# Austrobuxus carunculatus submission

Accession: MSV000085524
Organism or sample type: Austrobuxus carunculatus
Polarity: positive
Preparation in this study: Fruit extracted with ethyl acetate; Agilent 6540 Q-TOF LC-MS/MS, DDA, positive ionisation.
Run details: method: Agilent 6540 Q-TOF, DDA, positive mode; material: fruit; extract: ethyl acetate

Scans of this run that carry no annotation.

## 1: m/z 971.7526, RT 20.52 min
strong (>30%): 971.752 841.618
medium (5-30%): 953.740 842.619 823.607 783.609 768.624 687.481 669.474
weak (<5%): 811.602 799.608 725.538 699.480 688.489 671.479 670.477 527.371 207.100

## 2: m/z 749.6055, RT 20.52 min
strong (>30%): 749.607 353.230
weak (<5%): 687.600 648.501 354.225 351.205 187.149 81.069

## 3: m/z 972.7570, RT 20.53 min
strong (>30%): 972.756 842.621
medium (5-30%): 954.745 884.675 841.621 824.613 769.633 688.484 687.480 670.471
weak (<5%): 866.651 830.618 717.521 699.480 689.482 669.472 517.313 452.256

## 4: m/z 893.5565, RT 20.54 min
strong (>30%): 893.555 539.242
medium (5-30%): 615.258 540.244
weak (<5%): 616.258 614.252 583.233

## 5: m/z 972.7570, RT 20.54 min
strong (>30%): 972.757 842.619
medium (5-30%): 884.667 866.653 845.651 843.618 841.614 824.614 823.603 769.629 688.483 687.476 642.507 616.421 492.265
weak (<5%): 954.745 800.606 406.236

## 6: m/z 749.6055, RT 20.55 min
strong (>30%): 749.606 353.230
weak (<5%): 636.477 619.468 477.361 354.231 221.113 123.113

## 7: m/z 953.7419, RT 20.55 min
strong (>30%): 953.742
medium (5-30%): 865.652 825.620 823.605
weak (<5%): 936.730 935.731 885.712 866.657 826.620 824.637 822.598 797.589 712.481 673.505 671.487 601.517 353.227 226.950

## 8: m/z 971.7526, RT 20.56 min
strong (>30%): 971.752 841.618
medium (5-30%): 953.739 883.664 842.617 823.607 687.483
weak (<5%): 884.663 807.610 799.603 768.619 671.485 669.473 601.450 527.368 491.270 337.234 251.123

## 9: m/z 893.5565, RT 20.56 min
strong (>30%): 893.555 539.242
medium (5-30%): 615.257 540.244
weak (<5%): 616.260 614.247 570.261

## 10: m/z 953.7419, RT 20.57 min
strong (>30%): 953.742
medium (5-30%): 825.621 823.607
weak (<5%): 936.736 935.729 885.683 865.648 842.656 826.630 824.648 808.605 702.537 683.514 671.484 639.495 541.343 520.366 281.134

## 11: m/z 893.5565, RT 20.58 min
strong (>30%): 893.556 615.258 539.242
medium (5-30%): 616.259 540.244
weak (<5%): 614.251 583.225 538.235

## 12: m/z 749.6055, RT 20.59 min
strong (>30%): 749.606
medium (5-30%): 353.230
weak (<5%): 543.129 469.359 451.354 354.233 319.222 209.106 195.098 176.018 90.976
